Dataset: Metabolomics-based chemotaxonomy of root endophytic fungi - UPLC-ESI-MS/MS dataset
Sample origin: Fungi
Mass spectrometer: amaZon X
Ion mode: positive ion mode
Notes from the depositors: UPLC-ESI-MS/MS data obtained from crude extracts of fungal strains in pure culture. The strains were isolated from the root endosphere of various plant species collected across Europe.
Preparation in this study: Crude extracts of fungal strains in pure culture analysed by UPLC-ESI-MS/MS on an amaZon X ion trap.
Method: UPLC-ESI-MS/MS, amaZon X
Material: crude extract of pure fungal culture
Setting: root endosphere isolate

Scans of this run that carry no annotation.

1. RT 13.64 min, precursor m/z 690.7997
576.2985 [1000]
462.2653 [853]
577.2726 [324]
463.2586 [295]
591.2451 [96]
363.1782 [93]
477.2447 [84]
578.3086 [75]
662.3555 [65]
232.0995 [58]
444.2606 [51]
558.2970 [49]
592.2313 [47]
464.2769 [46]
605.2717 [46]
416.2975 [44]
478.2709 [41]
417.3042 [39]
349.1965 [37]
431.3093 [33]
353.2471 [32]

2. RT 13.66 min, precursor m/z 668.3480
459.2295 [1000]
210.0908 [891]
224.1243 [433]
460.2648 [253]
456.2404 [183]
445.2287 [102]
211.1896 [56]
225.1516 [47]
346.1664 [45]
470.2527 [41]
446.3053 [38]
457.1849 [35]

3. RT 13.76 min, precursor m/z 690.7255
576.3077 [1000]
462.2711 [893]
577.2841 [392]
463.2684 [305]
477.2626 [100]
363.1917 [76]
444.2769 [71]
578.2659 [57]
349.1749 [53]
367.1138 [52]
662.3770 [47]
232.0842 [44]
605.2551 [43]
416.2299 [42]
464.2357 [39]
478.2167 [38]
558.2924 [37]
431.2812 [36]
591.2360 [35]
417.3360 [34]

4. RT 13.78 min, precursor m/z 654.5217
210.1199 [1000]
445.2660 [849]
456.2910 [201]
446.2432 [179]
634.2137 [96]
211.1490 [88]
196.1302 [65]
346.1415 [55]
457.2702 [47]
228.0944 [42]
635.3809 [37]
636.2505 [36]
347.1641 [36]
214.1201 [34]
626.2834 [33]

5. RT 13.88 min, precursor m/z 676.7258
562.2908 [1000]
448.2645 [743]
563.2417 [314]
449.2586 [222]
463.2419 [129]
577.3156 [105]
350.2084 [98]
336.2005 [86]
430.2373 [80]
349.2100 [77]
564.2756 [61]
549.2449 [56]
450.2248 [43]
232.1369 [41]
464.2557 [36]
303.1705 [34]
368.1992 [31]
648.3857 [31]

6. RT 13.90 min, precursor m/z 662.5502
336.1577 [1000]
549.2465 [993]
449.1836 [350]
550.2711 [242]
337.1254 [175]
218.0999 [146]
354.1541 [95]
644.4403 [64]
450.1571 [64]
551.2969 [62]
645.4219 [38]
338.0973 [35]
219.1105 [34]

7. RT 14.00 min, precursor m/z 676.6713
562.2877 [1000]
448.2340 [819]
563.2725 [408]
449.2586 [274]
463.2051 [190]
336.1528 [179]
350.1477 [134]
549.2375 [108]
577.3207 [107]
564.2446 [101]
349.1441 [87]
232.1487 [79]
591.2332 [63]
648.3527 [61]
544.2935 [55]
337.1241 [47]
430.2888 [46]
402.2238 [45]
578.2892 [43]
658.3655 [42]
291.1972 [39]
464.2581 [39]

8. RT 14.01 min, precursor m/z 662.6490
549.2705 [1000]
336.1324 [788]
449.1921 [264]
550.1993 [235]
644.5090 [232]
354.2211 [146]
337.1197 [131]
645.4408 [113]
218.0894 [99]
450.1511 [58]
366.1567 [57]
352.2673 [54]
551.1729 [38]
338.1432 [38]

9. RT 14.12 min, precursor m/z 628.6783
314.3091 [1000]
296.3189 [966]
610.5229 [444]
297.3726 [271]
611.3708 [238]
593.4350 [193]
612.3840 [169]
315.3231 [120]
609.3721 [99]
592.3397 [85]
583.3367 [69]
591.3151 [67]
545.2242 [64]
594.4327 [60]
592.6111 [53]
330.1787 [42]
598.4465 [39]
289.9898 [39]
415.2645 [38]
298.2809 [37]
568.4288 [36]
565.3933 [35]

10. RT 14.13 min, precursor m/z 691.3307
577.2546 [1000]
463.2462 [946]
578.2434 [284]
464.2331 [238]
349.2130 [199]
576.3002 [185]
365.1949 [140]
350.1965 [130]
232.0826 [109]
462.2654 [96]
479.2534 [88]
563.3027 [70]
579.2163 [46]
251.1355 [45]
564.2875 [39]
336.1321 [39]
465.3102 [35]
480.2159 [35]
481.1635 [33]

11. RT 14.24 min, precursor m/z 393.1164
149.0139 [1000]
279.0721 [752]
149.9938 [238]
167.0184 [200]
281.1121 [191]
260.1340 [85]
113.1283 [81]
259.8793 [78]
168.0146 [67]
260.7989 [66]
375.1826 [64]
280.0608 [55]
261.0696 [39]
259.1470 [39]
185.0656 [31]

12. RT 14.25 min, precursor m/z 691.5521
463.2230 [1000]
577.2819 [873]
578.2698 [253]
464.2277 [234]
349.1812 [156]
365.1490 [131]
479.2278 [109]
579.2776 [89]
465.2752 [79]
563.2625 [77]
350.1736 [76]
232.0007 [69]
576.2466 [50]
606.2727 [46]
251.0869 [44]
368.1511 [41]
482.2381 [35]
393.3250 [33]

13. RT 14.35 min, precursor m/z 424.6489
406.3670 [1000]
407.3467 [349]
350.3741 [180]
296.3375 [93]
396.4004 [60]
360.3258 [57]
388.3481 [48]
408.3918 [44]
154.0908 [39]
351.3276 [34]

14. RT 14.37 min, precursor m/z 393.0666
268.1024 [1000]
148.9738 [276]
269.1662 [252]
267.1671 [165]
279.0633 [130]
281.1068 [78]
167.0405 [58]
373.2170 [57]
333.2099 [56]
225.1003 [54]
171.0521 [41]
265.1782 [38]
239.1026 [37]
227.1535 [34]
263.1072 [33]
150.0113 [33]
209.1374 [31]
195.0576 [31]
289.1085 [30]

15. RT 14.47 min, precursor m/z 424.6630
406.3454 [1000]
407.3416 [262]
350.3673 [121]
296.3173 [109]
396.3610 [76]
364.3986 [64]
360.4069 [60]
405.4914 [56]
351.3600 [52]
365.3318 [41]
408.3820 [38]
366.3405 [35]

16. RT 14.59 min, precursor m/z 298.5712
238.0532 [1000]
280.1839 [655]
268.2047 [513]
125.1469 [426]
255.0219 [413]
213.0218 [380]
237.1390 [378]
201.0187 [361]
159.0351 [349]
139.0863 [338]
288.7512 [284]
107.1398 [274]
227.2406 [264]
136.1157 [200]
219.1145 [140]
209.8665 [138]
296.3036 [131]
156.0196 [111]
281.9585 [110]
239.3017 [110]
145.0202 [88]
265.1459 [87]

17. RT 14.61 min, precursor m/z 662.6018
549.2496 [1000]
336.1422 [876]
449.2157 [442]
550.2225 [235]
337.1631 [151]
218.0956 [138]
354.1440 [127]
551.2346 [58]
236.1074 [57]
450.2026 [48]
338.1864 [38]
467.2179 [35]
196.1292 [31]

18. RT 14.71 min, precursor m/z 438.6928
296.3004 [1000]
392.3226 [605]
410.3267 [199]
393.3771 [197]
420.3725 [151]
160.0145 [145]
297.2304 [139]
394.3553 [77]
294.2557 [62]
298.2658 [62]
324.2984 [60]
374.2326 [57]
421.2820 [56]
375.2297 [51]
422.2659 [51]
396.3231 [49]
252.1264 [44]
419.4228 [43]
185.9696 [42]
336.3147 [40]
314.3458 [37]
322.1080 [37]

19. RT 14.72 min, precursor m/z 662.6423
549.2448 [1000]
336.1305 [956]
449.2314 [364]
550.1897 [267]
337.1433 [186]
218.1123 [133]
354.1420 [115]
450.2278 [95]
551.2278 [37]
338.1804 [32]

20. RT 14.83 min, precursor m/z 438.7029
296.2988 [1000]
420.3683 [728]
338.3161 [573]
421.2736 [431]
392.3013 [395]
324.2780 [258]
410.3686 [219]
422.4048 [198]
394.2914 [198]
297.3079 [168]
374.4040 [161]
393.3809 [161]
396.3722 [148]
339.4088 [138]
366.3545 [124]
322.3348 [99]
142.1046 [96]
412.4167 [95]
419.3315 [94]
395.3646 [94]
160.0374 [94]
314.3168 [92]

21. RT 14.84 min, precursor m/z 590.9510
312.2960 [1000]
338.3283 [687]
572.5624 [590]
294.2572 [322]
313.2754 [281]
296.3171 [261]
573.5926 [191]
297.2638 [120]
339.2216 [99]
310.3037 [93]
574.6132 [77]
295.3405 [71]
562.5461 [52]
573.3271 [47]
589.4435 [47]
320.3434 [46]
374.2269 [45]
333.3658 [42]
515.3655 [40]
212.9906 [35]
340.4205 [33]
339.3783 [30]

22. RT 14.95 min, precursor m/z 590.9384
312.3080 [1000]
574.2276 [464]
338.3254 [447]
294.2580 [350]
572.5895 [332]
589.3550 [241]
313.3265 [195]
420.2700 [165]
339.3120 [161]
545.3369 [161]
544.4049 [160]
573.4189 [159]
571.3806 [156]
546.3488 [127]
572.3357 [114]
461.3287 [108]
573.6431 [105]
520.4933 [94]
295.3086 [91]
531.3419 [85]
562.6127 [77]
574.6497 [75]

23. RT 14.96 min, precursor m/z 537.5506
255.1010 [1000]
296.3249 [229]
256.0944 [180]
197.0977 [175]
213.0686 [73]
471.2982 [56]
253.1067 [42]
492.3608 [41]
518.3588 [38]
535.2802 [37]
521.2839 [33]
504.1597 [32]

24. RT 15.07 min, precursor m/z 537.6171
255.1230 [1000]
296.3026 [165]
256.0847 [130]
518.3183 [127]
197.0543 [97]
497.2412 [93]
297.2642 [90]
520.4373 [88]
493.3456 [48]
491.4120 [42]
213.0107 [39]
423.1480 [39]
465.3409 [33]
401.2664 [32]
471.3185 [32]
469.4451 [31]
394.3288 [31]
521.4844 [31]
364.3438 [31]
434.2772 [31]
338.4012 [30]

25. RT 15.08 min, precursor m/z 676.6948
563.2623 [1000]
336.1376 [725]
448.2550 [547]
562.3325 [496]
549.2314 [418]
350.1516 [375]
463.2360 [350]
449.2162 [287]
564.2529 [232]
656.5049 [128]
218.0369 [127]
337.1722 [115]
354.1299 [83]
349.2084 [83]
368.1599 [74]
351.1580 [72]
565.2015 [69]
464.1219 [69]
232.1354 [67]
657.5392 [65]
236.0909 [53]
550.2786 [49]

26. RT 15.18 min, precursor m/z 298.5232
218.8968 [1000]
242.1492 [848]
241.9596 [401]
230.9281 [301]
279.2099 [267]
270.1154 [197]
280.1152 [167]
116.1154 [136]
252.7719 [116]
263.9886 [96]
134.1091 [83]
156.0824 [73]
256.2054 [38]
209.0487 [31]

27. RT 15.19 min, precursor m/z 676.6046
563.2544 [1000]
336.1503 [684]
562.3354 [468]
350.1563 [460]
448.2265 [359]
549.2650 [317]
463.2528 [277]
564.2432 [219]
449.2069 [177]
337.1294 [114]
218.1280 [95]
550.2799 [90]
232.1436 [88]
354.1710 [71]
349.1190 [71]
351.1635 [69]
464.2713 [55]
565.2042 [54]
368.1453 [42]
577.2472 [42]
402.2374 [32]
481.2172 [31]

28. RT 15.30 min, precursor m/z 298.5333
268.2676 [1000]
254.2094 [423]
238.8029 [355]
243.2407 [208]
201.0237 [188]
177.0842 [168]
212.0219 [156]
109.0208 [76]
153.0819 [69]
230.1106 [40]
111.0166 [31]

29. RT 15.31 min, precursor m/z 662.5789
336.1224 [1000]
549.2547 [993]
449.2303 [319]
550.2185 [243]
337.1047 [127]
354.1351 [109]
450.2656 [82]
218.0688 [82]
467.2377 [53]
551.3197 [46]
338.0601 [34]
489.3158 [33]

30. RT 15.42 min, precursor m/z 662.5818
336.1574 [1000]
549.2446 [914]
449.2449 [302]
550.2390 [209]
337.1598 [184]
218.0854 [134]
551.2548 [90]
354.1839 [89]
489.3103 [83]
450.1948 [75]
405.1826 [50]
236.0756 [34]
454.3819 [33]

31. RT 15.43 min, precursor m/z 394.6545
134.0939 [1000]
268.1413 [666]
323.2107 [457]
269.1896 [242]
322.2475 [218]
267.1076 [137]
199.1485 [91]
335.2382 [89]
336.2264 [82]
251.1334 [72]
135.1328 [71]
324.2326 [64]
252.0889 [60]
211.0999 [60]
282.1659 [58]
281.1701 [51]
270.1372 [43]
227.1089 [41]
171.0700 [37]
195.1230 [36]
133.0990 [33]
378.1299 [33]

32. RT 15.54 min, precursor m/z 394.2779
268.1307 [1000]
269.1504 [337]
267.1711 [197]
335.2012 [142]
134.0694 [66]
199.1154 [64]
227.1522 [56]
211.0842 [52]
291.1041 [50]
336.2764 [50]
309.1338 [47]
213.1370 [40]
251.0364 [38]
209.0491 [35]
375.2102 [35]
215.0937 [34]
283.2170 [33]
249.0754 [30]

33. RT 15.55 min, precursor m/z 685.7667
640.3613 [1000]
641.2963 [413]
683.3883 [126]
637.7653 [120]
664.1488 [103]
668.3052 [99]
669.2978 [77]
662.8596 [72]
656.6187 [71]
612.2167 [67]
604.4915 [61]
639.7435 [61]
515.4056 [60]
463.2406 [57]
602.7050 [57]
615.9572 [57]
230.9434 [56]
514.6791 [54]
474.2093 [53]
518.3495 [52]
389.2720 [50]
526.3036 [49]

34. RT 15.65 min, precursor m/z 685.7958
640.2365 [1000]
641.2946 [794]
642.3032 [268]
668.2418 [226]
619.0880 [217]
196.1532 [206]
476.1952 [162]
640.4262 [142]
667.4905 [141]
567.2720 [139]
613.3530 [130]
624.3808 [129]
527.2081 [106]
649.1796 [103]
568.1627 [100]
507.8966 [99]
651.3658 [95]
487.0844 [83]
425.2091 [71]
661.7754 [67]
293.9908 [67]
429.1468 [66]

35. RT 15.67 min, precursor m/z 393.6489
268.1424 [1000]
269.1415 [408]
267.1006 [262]
335.2173 [200]
134.1204 [171]
375.2689 [104]
211.0577 [98]
251.1394 [98]
323.3126 [95]
199.0768 [86]
249.0521 [81]
322.1671 [79]
309.2675 [59]
333.1015 [58]
343.2225 [51]
390.7162 [51]
227.1839 [49]
305.2232 [49]
282.1558 [49]
248.0204 [48]
348.2317 [47]
171.1367 [46]

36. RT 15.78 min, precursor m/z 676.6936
563.2444 [1000]
336.1352 [966]
350.1660 [648]
562.3169 [597]
549.2219 [539]
448.2667 [413]
449.2491 [347]
463.2193 [344]
564.2700 [272]
337.1320 [252]
218.0801 [195]
351.1605 [141]
565.2912 [102]
354.1556 [97]
232.0705 [93]
550.2450 [93]
464.2096 [81]
352.1532 [76]
577.3103 [75]
465.2247 [74]
450.2358 [59]
430.2880 [47]

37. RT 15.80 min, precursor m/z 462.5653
444.3713 [1000]
418.3930 [899]
434.3737 [848]
296.3222 [726]
445.3500 [414]
419.4104 [377]
435.3964 [282]
416.3739 [250]
420.3772 [205]
140.1345 [183]
406.2942 [176]
352.2982 [169]
446.3363 [156]
297.3295 [152]
166.1177 [104]
139.0648 [102]
210.1227 [87]
184.0666 [84]
401.2830 [80]
362.2944 [71]
378.4391 [68]
400.4496 [66]

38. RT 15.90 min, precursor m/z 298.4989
269.1477 [1000]
254.1797 [541]
243.1166 [536]
282.3033 [467]
236.7922 [416]
268.2803 [413]
239.0005 [363]
278.9906 [347]
125.0844 [333]
278.3345 [274]
270.2715 [216]
252.7978 [65]

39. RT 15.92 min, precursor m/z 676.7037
563.2499 [1000]
336.1335 [726]
562.2888 [460]
350.1544 [435]
549.2460 [400]
448.2293 [397]
463.2241 [287]
449.2093 [245]
564.2922 [213]
337.1467 [147]
218.1040 [141]
550.2999 [132]
232.0999 [122]
351.1758 [113]
577.2296 [109]
354.1884 [95]
464.2922 [79]
368.1676 [64]
236.1172 [62]
565.1542 [62]
352.0862 [49]
349.2233 [47]

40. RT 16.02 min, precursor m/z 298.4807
268.3114 [1000]
256.2402 [459]
156.0526 [289]
160.9912 [143]
252.8961 [81]
152.9272 [80]
211.8287 [33]

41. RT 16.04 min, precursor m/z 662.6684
549.2507 [1000]
336.1336 [813]
449.2321 [317]
550.2772 [178]
337.1537 [132]
354.1329 [111]
218.0723 [107]
551.2213 [81]
450.1962 [55]
236.0531 [38]
338.2031 [33]

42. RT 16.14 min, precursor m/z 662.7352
549.2539 [1000]
336.1379 [878]
550.2229 [287]
449.1863 [237]
337.1459 [154]
218.0899 [129]
354.1527 [111]
450.2819 [60]
551.2028 [55]
338.0695 [44]
236.0524 [40]

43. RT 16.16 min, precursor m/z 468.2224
368.3428 [1000]
369.3263 [172]
364.3497 [155]
450.4053 [113]
324.3342 [89]
376.3238 [66]
451.3456 [57]
296.2607 [51]
350.3634 [39]
365.3693 [36]

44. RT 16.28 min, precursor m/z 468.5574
368.3366 [1000]
450.4021 [624]
451.3436 [384]
369.2745 [141]
424.3965 [107]
364.2985 [105]
350.2702 [102]
296.3619 [101]
324.1805 [86]
410.2961 [63]
365.2848 [62]
297.3715 [61]
154.2009 [59]
220.1156 [48]
175.1079 [45]
435.4215 [39]
366.4222 [38]
284.0905 [38]
452.3619 [36]
423.3667 [35]
449.4766 [34]
298.3166 [34]

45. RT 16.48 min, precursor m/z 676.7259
563.2740 [1000]
336.1286 [729]
562.2900 [365]
549.2451 [358]
448.2368 [357]
463.2339 [316]
350.1307 [288]
564.2524 [205]
449.2280 [141]
337.1307 [133]
354.1629 [97]
218.0308 [87]
464.2526 [85]
550.2204 [81]
232.1054 [75]
368.1619 [55]
565.2210 [44]
353.2955 [42]
352.0869 [40]
351.0869 [40]
236.0780 [38]
577.2897 [35]

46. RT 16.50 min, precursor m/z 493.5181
381.2109 [1000]
420.3665 [301]
422.3918 [266]
392.2552 [238]
382.2330 [228]
269.0931 [125]
474.4215 [53]
421.3013 [42]
296.3279 [39]
434.3516 [37]

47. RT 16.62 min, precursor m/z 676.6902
563.2421 [1000]
336.1230 [705]
562.2717 [424]
350.1165 [332]
549.2540 [314]
448.2353 [276]
564.3190 [247]
463.2094 [238]
449.2447 [187]
232.1046 [129]
354.1990 [103]
550.3242 [102]
337.1381 [98]
218.0911 [95]
464.1858 [74]
351.2514 [69]
577.2505 [56]
450.2349 [53]
352.1219 [51]
565.2823 [48]
250.1305 [44]
417.2506 [41]

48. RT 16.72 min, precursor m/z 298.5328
268.1595 [1000]
292.9615 [845]
200.1469 [452]
262.9282 [333]
229.0524 [312]
250.8639 [106]
229.9576 [94]
110.9585 [90]
109.0195 [66]
159.9858 [40]

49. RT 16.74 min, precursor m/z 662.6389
549.2677 [1000]
336.1653 [852]
449.2405 [303]
550.1948 [222]
337.1323 [161]
218.0479 [100]
354.1457 [90]
551.2386 [74]
450.2029 [67]
236.0982 [55]
467.1878 [31]

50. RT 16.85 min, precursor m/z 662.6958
549.2312 [1000]
336.1475 [854]
449.1979 [308]
550.2193 [217]
337.1410 [157]
218.0875 [119]
354.1484 [75]
551.2521 [46]
450.2319 [42]
236.0857 [33]

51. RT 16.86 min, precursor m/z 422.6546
336.2220 [1000]
337.2322 [399]
148.0991 [143]
134.1082 [125]
350.2567 [123]
351.2335 [72]
322.2752 [56]
176.1532 [49]
377.2597 [42]
323.3089 [37]
296.3139 [30]

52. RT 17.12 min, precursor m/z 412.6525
308.2698 [1000]
366.3632 [557]
301.0940 [540]
395.3268 [478]
280.3073 [336]
354.3061 [329]
281.2213 [328]
394.3380 [315]
231.0094 [284]
296.2473 [284]
336.2663 [267]
324.2687 [263]
277.0980 [259]
163.1637 [254]
177.1768 [242]
126.1207 [231]
401.9614 [211]
364.4002 [205]
309.3397 [198]
343.0736 [194]
380.2772 [188]
297.2717 [186]

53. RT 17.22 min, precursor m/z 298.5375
269.0222 [1000]
293.9592 [422]
123.0176 [401]
252.8436 [225]
198.9897 [212]
296.2483 [168]
270.3029 [130]
256.0223 [117]
214.2397 [80]
127.0433 [70]
213.0163 [64]
100.0205 [44]
281.2288 [36]

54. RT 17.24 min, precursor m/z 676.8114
563.2810 [1000]
336.1290 [800]
350.1573 [565]
549.2308 [511]
448.2279 [416]
463.2643 [358]
562.3019 [358]
449.1921 [334]
564.2375 [237]
337.1151 [113]
351.1570 [111]
464.2422 [100]
218.0971 [98]
565.2174 [91]
550.1973 [83]
368.1528 [75]
354.1417 [69]
232.0855 [56]
303.1817 [50]
349.2581 [40]
352.0847 [39]
250.0815 [39]

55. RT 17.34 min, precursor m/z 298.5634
268.3348 [1000]
279.0082 [803]
177.0217 [584]
250.8030 [561]
169.0222 [493]
224.8028 [460]
100.0246 [368]
124.1369 [70]
111.1354 [37]

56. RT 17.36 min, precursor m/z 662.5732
336.1332 [1000]
549.2421 [972]
449.2159 [397]
550.2350 [263]
337.1284 [146]
354.1601 [107]
450.2199 [84]
218.0800 [72]
551.2448 [58]

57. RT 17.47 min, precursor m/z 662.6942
549.2677 [1000]
336.1501 [808]
449.2004 [337]
550.2283 [256]
337.1374 [233]
218.0942 [119]
354.1223 [110]
450.2103 [67]
551.2002 [49]
338.1202 [36]
236.0581 [32]

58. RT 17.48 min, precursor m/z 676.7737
563.2654 [1000]
336.1302 [888]
549.2603 [574]
350.1590 [519]
562.2969 [342]
463.2289 [310]
448.2489 [257]
449.2448 [220]
564.2489 [219]
218.1120 [114]
354.1735 [113]
337.1268 [113]
550.1917 [94]
464.1877 [81]
232.1383 [77]
565.1367 [76]
351.1655 [71]
352.0488 [69]
577.2151 [52]
303.1115 [48]
648.3171 [44]
450.1812 [42]

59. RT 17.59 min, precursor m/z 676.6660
563.2280 [1000]
336.1287 [708]
350.1534 [388]
562.3045 [359]
549.2457 [347]
564.2847 [233]
449.2320 [214]
448.2488 [198]
463.2408 [191]
337.1520 [136]
354.1581 [114]
565.2538 [94]
550.2916 [79]
232.1543 [77]
351.1528 [76]
218.1068 [72]
464.2296 [61]
577.2389 [56]
368.1461 [56]
352.0889 [47]
465.1459 [36]
349.1259 [36]

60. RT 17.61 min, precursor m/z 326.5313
186.2166 [1000]
296.2639 [119]
187.2030 [118]
324.3477 [38]

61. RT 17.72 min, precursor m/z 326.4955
186.2254 [1000]
187.1903 [206]
184.2172 [109]
296.2986 [109]
304.9395 [64]
308.2643 [34]

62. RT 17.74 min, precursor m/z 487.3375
485.3030 [1000]
305.1380 [895]
429.2086 [819]
453.3874 [621]
315.1440 [573]
478.2766 [571]
470.6605 [533]
264.1298 [464]
149.0471 [442]
464.1034 [427]
468.2795 [424]
469.1177 [411]
470.2842 [404]
442.2357 [396]
427.1096 [392]
189.0700 [386]
467.2762 [366]
425.2940 [365]
399.1154 [356]
345.0389 [326]
331.1747 [315]
430.2862 [313]

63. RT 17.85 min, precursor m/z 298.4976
245.1828 [1000]
199.7720 [565]
101.0741 [520]
155.1724 [476]
280.0068 [299]
156.0844 [272]
284.8658 [221]
289.9277 [212]
276.8950 [211]
268.1747 [202]
193.9590 [188]
255.9899 [187]
280.1896 [161]
140.0531 [146]
217.1155 [132]
207.0839 [128]
278.9611 [112]
294.7709 [109]
183.1772 [96]
263.2370 [75]
251.0526 [74]
278.7670 [51]
